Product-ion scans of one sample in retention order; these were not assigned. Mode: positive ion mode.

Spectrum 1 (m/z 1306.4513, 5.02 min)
1304.365: 100
1304.694: 95
1304.027: 56
221.126: 20
1303.668: 17
133.079: 16
309.175: 12
353.195: 12
397.222: 12
573.323: 11
837.465: 10
1302.706: 10
485.274: 10
177.105: 10
441.247: 9
310.175: 9
265.152: 7
398.225: 7
1190.648: 7
1304.909: 7
1296.673: 7
914.479: 6

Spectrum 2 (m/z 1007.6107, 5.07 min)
133.081: 100
177.105: 65
265.155: 58
221.130: 53
89.056: 49
199.119: 26
117.086: 25
243.139: 21
87.040: 20
190.114: 18
175.089: 17
113.055: 17
309.181: 17
124.079: 14
168.101: 13
188.098: 12
553.306: 12
283.160: 11
254.136: 11
222.135: 11
353.207: 11
232.119: 10

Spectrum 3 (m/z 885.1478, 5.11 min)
133.088: 100
177.115: 73
146.096: 50
89.061: 42
102.069: 27
124.080: 23
166.093: 22
144.078: 20
221.143: 16
168.110: 14
155.099: 13
87.046: 13
73.030: 12
117.092: 12
178.118: 9
134.093: 9
265.171: 9
131.070: 9
232.133: 8
219.119: 7
164.107: 6
159.102: 6

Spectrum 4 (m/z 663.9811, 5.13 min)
133.086: 100
89.060: 83
177.112: 41
102.068: 39
124.081: 31
73.029: 24
144.077: 23
146.094: 23
87.044: 18
80.054: 16
166.090: 15
188.103: 14
221.139: 10
134.089: 8
117.091: 7
168.106: 6
254.143: 6
232.130: 6
155.099: 5
481.263: 5
437.237: 5
613.341: 5

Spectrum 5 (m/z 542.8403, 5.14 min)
133.086: 100
89.060: 64
124.081: 53
177.112: 34
102.068: 31
166.090: 29
146.094: 28
73.029: 27
144.077: 23
232.131: 16
188.105: 14
87.045: 13
221.139: 12
80.054: 11
525.283: 8
162.115: 8
481.261: 8
155.099: 8
219.118: 8
265.168: 8
174.071: 7
190.122: 7

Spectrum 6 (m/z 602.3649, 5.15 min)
133.086: 100
177.112: 61
89.060: 57
124.080: 46
102.067: 39
166.091: 24
146.094: 22
155.099: 20
144.077: 19
188.104: 17
221.138: 16
80.054: 15
168.107: 13
73.028: 12
87.044: 12
232.130: 10
210.115: 10
117.091: 8
254.143: 8
134.089: 8
175.095: 7
190.119: 7

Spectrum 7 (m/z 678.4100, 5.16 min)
133.086: 100
177.112: 62
124.081: 55
89.060: 54
102.068: 33
146.093: 28
166.090: 25
144.077: 18
87.045: 16
221.139: 16
155.099: 15
210.118: 13
199.126: 13
232.128: 12
168.107: 11
188.103: 11
80.054: 10
117.091: 9
254.143: 8
265.161: 7
134.091: 7
175.096: 7

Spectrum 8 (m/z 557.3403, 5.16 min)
133.086: 100
177.112: 61
89.060: 58
124.081: 50
102.068: 34
144.078: 28
166.089: 22
146.094: 22
155.098: 14
188.102: 14
232.129: 14
80.054: 12
175.093: 11
73.028: 11
221.140: 11
210.116: 11
131.070: 10
254.142: 10
190.120: 7
87.044: 6
199.125: 6
525.292: 5

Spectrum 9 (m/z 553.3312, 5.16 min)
133.086: 100
89.060: 57
177.112: 44
102.068: 43
124.081: 35
529.211: 30
166.090: 24
144.077: 20
511.206: 18
87.044: 18
146.093: 17
493.194: 16
80.055: 16
168.107: 14
221.139: 13
188.105: 12
210.117: 12
73.028: 11
437.232: 11
530.217: 9
115.076: 8
137.063: 7

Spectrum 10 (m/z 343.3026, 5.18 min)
240.232: 100
241.235: 14
183.173: 10
95.085: 9
109.101: 5
85.101: 3
242.238: 2
81.070: 2
71.087: 2
97.101: 1
123.115: 1
165.165: 1

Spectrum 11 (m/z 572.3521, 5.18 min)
133.086: 100
177.112: 68
89.060: 57
124.081: 51
102.068: 40
166.090: 27
146.094: 24
144.076: 24
210.117: 21
80.055: 20
188.103: 18
221.138: 17
87.044: 17
73.029: 14
232.127: 11
168.108: 11
254.143: 11
155.100: 10
134.089: 10
175.094: 9
131.067: 7
199.124: 7

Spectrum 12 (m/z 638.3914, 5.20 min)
133.086: 100
177.112: 68
89.060: 60
124.080: 52
102.068: 39
146.094: 37
166.090: 30
188.104: 23
144.076: 22
168.106: 16
155.100: 16
221.137: 15
87.044: 15
80.055: 14
131.070: 12
232.129: 12
210.116: 11
73.028: 8
481.263: 8
117.090: 7
199.123: 7
175.098: 7

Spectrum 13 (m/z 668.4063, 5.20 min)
133.086: 100
177.112: 51
89.060: 44
124.080: 36
102.067: 29
146.093: 25
188.103: 20
144.076: 20
166.090: 18
155.100: 16
221.137: 16
80.054: 14
87.044: 13
117.091: 12
199.125: 12
254.144: 11
232.129: 11
168.107: 11
175.097: 10
131.071: 10
210.114: 9
178.115: 6

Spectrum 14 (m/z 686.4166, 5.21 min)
133.086: 100
177.112: 55
89.060: 47
124.080: 39
102.067: 33
146.093: 31
221.137: 22
166.090: 22
144.078: 20
155.098: 19
188.103: 17
210.117: 12
168.106: 11
232.129: 10
87.044: 9
134.088: 8
254.142: 8
117.091: 8
80.055: 7
199.125: 6
265.164: 6
193.111: 6

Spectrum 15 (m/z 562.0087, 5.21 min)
133.086: 100
89.059: 65
177.112: 53
124.081: 29
146.094: 28
102.067: 27
166.089: 25
188.103: 24
144.077: 18
221.140: 17
87.044: 16
210.116: 15
168.107: 15
155.099: 12
232.130: 12
80.055: 11
73.029: 10
190.121: 10
254.142: 8
276.152: 6
117.092: 5
437.236: 5

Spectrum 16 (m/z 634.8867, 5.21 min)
133.085: 100
89.060: 92
144.077: 55
177.111: 54
102.067: 50
124.080: 47
146.093: 30
166.090: 28
87.044: 24
221.136: 22
188.104: 21
232.129: 19
73.028: 17
80.055: 16
210.117: 13
254.142: 13
569.310: 13
168.106: 11
131.070: 11
265.166: 11
175.093: 10
437.232: 10

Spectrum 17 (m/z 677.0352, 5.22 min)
133.086: 100
89.059: 55
124.080: 49
177.112: 48
102.068: 34
144.077: 24
146.093: 23
166.090: 21
168.107: 17
221.137: 15
188.102: 13
232.130: 13
87.044: 13
155.099: 13
210.116: 11
134.088: 9
80.055: 8
199.124: 7
254.141: 7
190.120: 6
131.068: 5
175.092: 5

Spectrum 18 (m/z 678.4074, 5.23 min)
133.086: 100
177.112: 73
89.060: 47
124.080: 43
146.093: 35
155.098: 28
102.068: 26
221.137: 26
144.077: 26
166.089: 22
188.103: 21
87.044: 20
232.131: 18
117.092: 14
210.114: 14
168.106: 14
199.124: 12
190.120: 12
254.144: 11
265.164: 11
80.055: 10
131.070: 10

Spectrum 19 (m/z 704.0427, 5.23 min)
133.086: 100
177.112: 75
124.081: 48
89.059: 46
146.094: 34
102.067: 32
221.138: 29
155.099: 28
166.090: 25
188.104: 23
144.076: 20
87.043: 14
131.071: 14
168.106: 13
199.126: 13
232.128: 13
117.092: 12
175.097: 12
73.028: 12
80.054: 12
190.120: 9
644.016: 9

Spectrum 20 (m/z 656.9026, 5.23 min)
133.085: 100
177.112: 49
89.060: 43
124.081: 30
102.068: 30
146.093: 28
188.103: 26
166.090: 25
144.077: 23
210.116: 21
221.139: 19
232.129: 15
168.106: 15
155.099: 14
80.054: 13
87.044: 12
199.124: 12
276.156: 11
254.142: 11
265.164: 8
178.115: 8
117.090: 8

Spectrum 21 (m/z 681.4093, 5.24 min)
133.086: 100
89.059: 58
177.112: 51
124.080: 34
166.090: 31
146.095: 30
102.067: 26
155.099: 21
144.078: 20
188.102: 19
221.133: 17
232.130: 14
210.117: 13
254.142: 13
265.162: 12
168.108: 11
73.029: 10
87.044: 10
175.094: 9
157.083: 9
80.054: 9
131.068: 8

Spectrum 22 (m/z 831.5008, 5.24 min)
133.086: 100
177.112: 90
89.060: 45
146.093: 34
221.138: 30
199.126: 29
155.099: 25
124.081: 24
175.097: 21
168.108: 21
102.068: 20
188.104: 19
265.166: 18
144.076: 17
117.091: 16
166.088: 16
219.122: 16
131.069: 15
210.118: 14
254.140: 13
232.130: 12
87.045: 12

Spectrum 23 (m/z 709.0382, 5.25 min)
133.086: 100
177.113: 81
124.080: 64
166.091: 52
89.060: 45
221.141: 31
155.099: 31
146.093: 29
188.101: 23
102.068: 22
144.078: 20
199.125: 18
87.045: 16
210.117: 15
232.129: 14
168.107: 14
254.144: 12
73.028: 12
219.119: 11
175.093: 11
243.153: 11
131.071: 11

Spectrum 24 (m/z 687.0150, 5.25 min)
133.086: 100
177.113: 75
89.059: 57
188.103: 39
124.081: 35
166.090: 32
232.129: 27
144.077: 27
221.139: 26
146.094: 25
210.116: 25
102.067: 25
155.099: 16
168.107: 12
254.142: 12
276.154: 10
80.055: 9
131.069: 9
199.125: 9
265.149: 8
117.092: 7
235.793: 7

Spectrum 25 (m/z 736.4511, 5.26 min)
133.086: 100
177.112: 68
89.060: 39
221.139: 33
146.093: 33
124.080: 30
166.089: 22
102.068: 19
87.044: 19
155.100: 15
199.126: 14
210.117: 13
188.102: 12
168.107: 12
254.141: 10
144.076: 10
175.095: 10
117.091: 8
232.130: 7
80.054: 7
131.071: 7
265.162: 6

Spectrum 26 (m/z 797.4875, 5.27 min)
133.087: 100
177.112: 75
89.060: 44
221.137: 34
210.116: 32
146.094: 26
144.079: 22
265.165: 21
155.099: 20
188.103: 19
124.080: 15
190.120: 13
243.152: 13
168.110: 12
232.129: 12
73.066: 11
298.172: 10
212.131: 10
219.119: 10
117.088: 10
175.098: 9
254.142: 9

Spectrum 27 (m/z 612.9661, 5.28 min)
133.086: 100
89.060: 88
124.080: 46
102.067: 36
73.029: 35
177.111: 30
144.077: 22
80.054: 21
146.094: 18
87.043: 17
166.089: 17
210.117: 9
113.059: 8
188.104: 8
155.096: 7
221.139: 7
232.128: 6
168.105: 6
525.292: 6
175.095: 6
349.176: 6
481.258: 5

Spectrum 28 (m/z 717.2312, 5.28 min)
133.086: 100
177.111: 74
89.059: 50
188.103: 41
102.068: 40
166.090: 39
124.081: 36
146.094: 34
221.138: 25
117.090: 18
210.115: 17
144.077: 17
232.128: 16
168.107: 15
254.144: 14
190.121: 13
199.124: 13
87.044: 12
155.099: 12
309.180: 11
175.097: 10
193.112: 10

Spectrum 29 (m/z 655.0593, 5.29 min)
133.086: 100
177.113: 63
124.081: 54
89.059: 51
102.067: 39
166.090: 38
146.093: 34
188.104: 25
144.077: 23
221.139: 18
210.116: 17
155.099: 17
168.108: 17
232.131: 15
80.055: 14
87.045: 13
254.143: 13
235.795: 9
73.029: 8
134.090: 8
117.091: 8
199.126: 8

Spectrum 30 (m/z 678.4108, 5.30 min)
133.085: 100
177.111: 59
89.059: 56
124.080: 38
102.068: 35
146.094: 31
221.138: 30
188.103: 30
166.090: 27
168.107: 24
210.116: 16
144.076: 16
155.098: 16
199.127: 12
87.044: 12
232.126: 11
80.055: 9
131.072: 9
117.090: 8
254.145: 7
111.072: 6
309.186: 6

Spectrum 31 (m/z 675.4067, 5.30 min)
133.086: 100
177.112: 73
89.060: 53
124.080: 50
102.068: 32
144.077: 27
146.094: 26
166.089: 25
188.102: 23
210.116: 21
232.131: 21
221.136: 16
168.108: 15
155.099: 15
175.096: 14
87.044: 13
254.141: 12
190.120: 12
235.794: 9
131.071: 8
276.157: 8
393.217: 8

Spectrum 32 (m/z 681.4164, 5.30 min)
133.086: 100
177.112: 52
89.059: 43
124.080: 43
146.094: 39
102.068: 28
166.090: 24
221.139: 20
210.118: 18
144.076: 18
87.044: 17
155.098: 17
188.101: 16
232.130: 12
168.106: 11
73.028: 10
80.055: 9
117.090: 9
199.124: 9
131.071: 8
437.240: 7
134.090: 7

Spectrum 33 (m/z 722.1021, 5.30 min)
133.086: 100
177.112: 65
89.060: 62
146.093: 44
124.081: 43
166.090: 37
221.138: 31
102.067: 25
188.102: 23
199.125: 21
210.114: 18
117.091: 16
190.119: 16
168.107: 14
232.131: 14
254.142: 13
437.239: 10
276.157: 10
87.044: 9
131.069: 9
235.795: 9
175.088: 9

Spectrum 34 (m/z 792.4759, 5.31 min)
133.086: 100
177.112: 29
124.079: 24
89.058: 24
243.151: 22
102.067: 21
166.091: 19
221.135: 17
168.106: 15
188.102: 13
190.120: 11
144.076: 10
159.104: 10
87.044: 10
113.060: 9
146.093: 9
199.125: 8
222.141: 8
155.100: 7
309.194: 7
569.313: 7
790.369: 7

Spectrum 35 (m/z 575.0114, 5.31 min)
133.085: 100
177.111: 68
89.059: 64
124.080: 48
102.067: 41
144.078: 33
146.093: 26
155.099: 20
221.139: 20
166.090: 19
188.102: 19
87.044: 19
199.126: 17
232.130: 15
175.095: 15
210.116: 15
73.028: 12
80.054: 11
569.312: 9
190.120: 9
113.061: 8
235.793: 8

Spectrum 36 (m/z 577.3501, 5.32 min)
133.086: 100
89.059: 61
177.112: 53
124.082: 32
144.077: 29
166.091: 26
102.068: 25
155.099: 25
146.094: 24
80.054: 19
188.102: 18
221.139: 17
210.116: 16
577.347: 15
265.165: 9
168.108: 9
131.070: 7
87.044: 7
569.314: 7
190.119: 6
199.093: 6
113.056: 5

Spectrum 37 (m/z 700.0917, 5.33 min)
133.086: 100
177.113: 55
89.059: 47
124.081: 41
166.090: 32
188.103: 28
221.140: 27
144.077: 26
146.095: 25
168.106: 18
210.117: 18
199.124: 17
102.066: 16
155.098: 13
254.141: 13
193.111: 12
117.092: 11
80.053: 10
190.120: 10
175.096: 10
235.795: 10
236.127: 8

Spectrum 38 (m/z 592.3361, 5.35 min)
303.170: 100
180.101: 26
468.249: 20
304.173: 16
133.087: 14
124.080: 9
177.112: 8
469.250: 7
301.154: 7
102.068: 7
89.060: 7
146.094: 5
166.090: 5
144.078: 4
343.167: 3
168.106: 3
188.105: 3
466.228: 3
232.128: 2
221.138: 2
302.157: 2
254.143: 2

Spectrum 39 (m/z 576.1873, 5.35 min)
133.086: 100
89.059: 80
177.112: 76
144.077: 41
124.079: 34
166.090: 33
188.102: 30
221.139: 25
102.067: 24
146.093: 23
155.099: 23
210.117: 21
80.054: 20
168.104: 17
232.129: 13
353.185: 12
87.043: 11
305.155: 11
73.028: 9
117.096: 9
180.102: 9
265.161: 9

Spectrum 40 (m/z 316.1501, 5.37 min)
180.102: 100
222.043: 26
240.055: 24
124.075: 17
204.034: 15
181.106: 10
258.063: 6
138.090: 6
242.071: 5
166.086: 5
206.048: 5
224.057: 4
223.046: 3
120.081: 2
241.059: 2
121.092: 2
134.098: 2
179.093: 2
311.101: 2
122.061: 2
303.169: 2
136.113: 2

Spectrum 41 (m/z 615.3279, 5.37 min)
313.152: 100
325.153: 47
202.084: 40
314.156: 17
133.086: 14
490.233: 11
89.059: 11
326.154: 10
311.135: 8
180.101: 8
613.294: 7
102.067: 6
177.112: 5
367.160: 5
303.168: 5
146.094: 5
491.235: 4
124.082: 4
203.088: 4
146.056: 4
73.028: 4
281.162: 4

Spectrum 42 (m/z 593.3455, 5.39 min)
180.102: 100
303.170: 50
181.105: 12
343.166: 11
344.172: 9
304.173: 9
468.250: 8
124.076: 7
301.156: 4
469.250: 3
345.175: 2
166.087: 2
89.060: 2
133.085: 1
164.071: 1
177.113: 1
102.067: 1
305.174: 1

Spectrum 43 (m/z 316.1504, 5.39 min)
180.101: 100
124.074: 27
240.054: 26
204.034: 20
222.046: 15
181.105: 11
258.068: 7
242.071: 7
205.036: 6
210.042: 5
314.344: 5
136.112: 4
254.072: 4
182.105: 4
121.090: 4
206.047: 4
166.088: 3
138.091: 3
224.059: 3
96.083: 3
241.055: 3
120.081: 3

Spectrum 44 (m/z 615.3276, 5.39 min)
313.153: 100
202.084: 52
325.152: 51
133.086: 31
314.158: 19
124.080: 15
89.060: 13
177.112: 10
490.232: 10
326.156: 10
144.076: 10
413.236: 8
367.161: 8
180.102: 7
102.069: 7
511.205: 7
166.088: 7
203.089: 7
80.055: 6
493.188: 6
155.100: 6
311.138: 6

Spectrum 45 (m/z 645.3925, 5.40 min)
133.086: 100
89.060: 53
177.112: 49
124.080: 46
102.067: 45
144.076: 35
188.102: 30
146.094: 21
155.100: 20
80.055: 18
221.139: 16
166.090: 15
210.116: 15
254.144: 14
190.119: 13
168.106: 9
175.095: 9
219.114: 8
309.187: 8
115.073: 8
232.129: 7
207.787: 7

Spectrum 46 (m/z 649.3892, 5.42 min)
133.086: 100
177.113: 94
89.059: 71
146.094: 43
102.067: 42
124.080: 36
188.102: 34
210.116: 31
166.092: 29
221.138: 26
144.078: 24
232.128: 23
265.149: 17
437.234: 16
175.096: 15
168.106: 14
73.027: 14
235.792: 14
155.099: 14
164.098: 12
199.122: 11
80.053: 11

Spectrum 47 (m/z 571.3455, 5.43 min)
133.086: 100
493.190: 50
177.110: 47
102.068: 45
89.059: 44
146.092: 38
124.080: 37
166.090: 36
511.205: 32
144.075: 20
221.140: 15
73.029: 14
210.116: 13
188.105: 11
80.052: 11
191.769: 10
233.790: 10
413.239: 10
265.164: 9
529.219: 8
175.092: 8
87.045: 8

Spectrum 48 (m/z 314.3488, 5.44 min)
186.221: 100
204.035: 50
156.175: 47
174.184: 41
124.074: 31
240.053: 27
180.103: 24
175.184: 18
258.062: 18
69.071: 17
187.228: 17
84.959: 16
222.045: 16
187.987: 14

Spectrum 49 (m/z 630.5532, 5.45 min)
133.086: 100
89.060: 66
177.113: 62
124.081: 43
166.090: 35
221.139: 33
168.107: 30
155.099: 25
210.116: 23
188.104: 22
102.069: 21
232.129: 20
144.076: 19
73.027: 18
131.068: 15
146.093: 14
87.045: 13
276.155: 10
175.090: 8
190.120: 8
199.098: 8
206.778: 7

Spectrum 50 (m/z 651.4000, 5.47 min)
133.085: 100
188.103: 50
177.113: 47
124.081: 43
168.107: 39
166.091: 36
102.069: 31
89.059: 31
210.116: 30
146.094: 25
144.079: 21
221.137: 20
190.125: 19
254.144: 17
73.028: 17
309.180: 16
117.089: 15
175.096: 15
199.126: 14
276.155: 14
232.131: 12
265.162: 12

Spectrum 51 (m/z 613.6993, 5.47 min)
133.085: 100
493.194: 56
511.204: 53
177.112: 53
89.060: 43
102.068: 37
146.094: 37
124.080: 36
166.088: 31
144.076: 28
210.115: 25
188.103: 16
254.141: 15
395.223: 15
168.104: 14
413.240: 14
155.100: 13
131.069: 13
317.148: 12
221.142: 11
232.138: 10
113.060: 9

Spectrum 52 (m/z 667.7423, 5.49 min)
133.086: 100
177.112: 54
124.081: 49
188.102: 40
166.091: 31
144.076: 29
232.130: 27
155.099: 27
102.067: 23
89.058: 20
146.095: 20
168.108: 16
73.030: 14
199.124: 14
276.149: 12
221.138: 12
131.070: 11
117.089: 11
307.173: 10
254.140: 10
175.095: 10
265.160: 10

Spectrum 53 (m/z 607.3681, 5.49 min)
133.085: 100
188.103: 56
177.113: 55
89.061: 52
124.080: 47
102.067: 47
144.076: 37
166.089: 33
146.093: 29
221.140: 24
155.098: 22
232.129: 20
73.030: 16
276.158: 14
168.107: 13
349.185: 13
191.768: 12
164.106: 11
80.056: 10
193.114: 9
280.151: 9
569.313: 9

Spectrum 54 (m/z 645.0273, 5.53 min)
133.086: 100
102.068: 46
89.060: 45
124.081: 37
177.112: 35
210.113: 23
188.102: 20
166.090: 20
221.137: 17
232.130: 17
144.077: 17
168.109: 15
87.044: 15
146.095: 15
80.054: 11
309.174: 9
117.092: 8
73.030: 8
155.100: 8
265.140: 8
279.818: 7
613.341: 6

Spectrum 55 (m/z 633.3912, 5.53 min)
133.086: 100
89.059: 63
177.112: 58
124.080: 35
102.068: 33
146.093: 33
166.090: 26
73.029: 22
254.141: 19
188.104: 19
144.074: 18
80.054: 16
221.136: 14
232.132: 14
87.043: 12
155.098: 11
375.198: 11
235.791: 11
276.158: 9
149.083: 9
190.122: 9
117.090: 8

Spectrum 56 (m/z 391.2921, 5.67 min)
309.258: 100
145.101: 93
119.086: 42
199.149: 40
337.252: 35
355.264: 32
227.180: 31
159.117: 31
133.101: 31
201.164: 29
213.165: 29
147.117: 27
107.086: 27
109.101: 24
215.181: 23
149.134: 22
121.101: 22
161.133: 21
95.087: 19
146.105: 19
105.071: 19
187.148: 18

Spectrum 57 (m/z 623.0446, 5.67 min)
540.007: 100
477.991: 33
558.018: 26
475.996: 22
393.972: 15
455.989: 14
415.973: 13
331.955: 11
413.979: 10
177.112: 10
89.060: 9
541.010: 9
133.087: 9
457.987: 8
478.985: 7
166.093: 5
289.946: 5

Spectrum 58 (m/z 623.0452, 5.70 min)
540.007: 100
558.018: 30
477.988: 29
475.992: 19
541.008: 17
415.969: 16
393.973: 14
455.985: 14
413.980: 11
133.086: 9
89.059: 8
331.955: 8
457.987: 6
289.943: 5
287.948: 5
351.964: 5
329.959: 4
124.081: 4

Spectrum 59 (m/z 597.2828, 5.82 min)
297.124: 100
311.138: 99
89.060: 91
312.142: 52
177.111: 49
124.080: 48
133.085: 43
285.123: 37
144.078: 36
80.054: 30
537.264: 30
210.115: 28
73.028: 24
277.094: 22
188.110: 19
437.193: 18
419.226: 17
393.211: 17
163.028: 16
299.139: 15
330.163: 15
510.217: 14

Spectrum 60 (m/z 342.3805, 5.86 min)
186.221: 100
184.206: 51
187.224: 42
202.215: 40
97.101: 25
185.214: 16

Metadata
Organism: Homo sapiens
Acquired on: maXis
Preparation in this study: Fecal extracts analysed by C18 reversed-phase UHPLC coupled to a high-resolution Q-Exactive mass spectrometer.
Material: feces
Clinical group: Crohn's disease
Title: IBD Severity Part 2 Human Samples
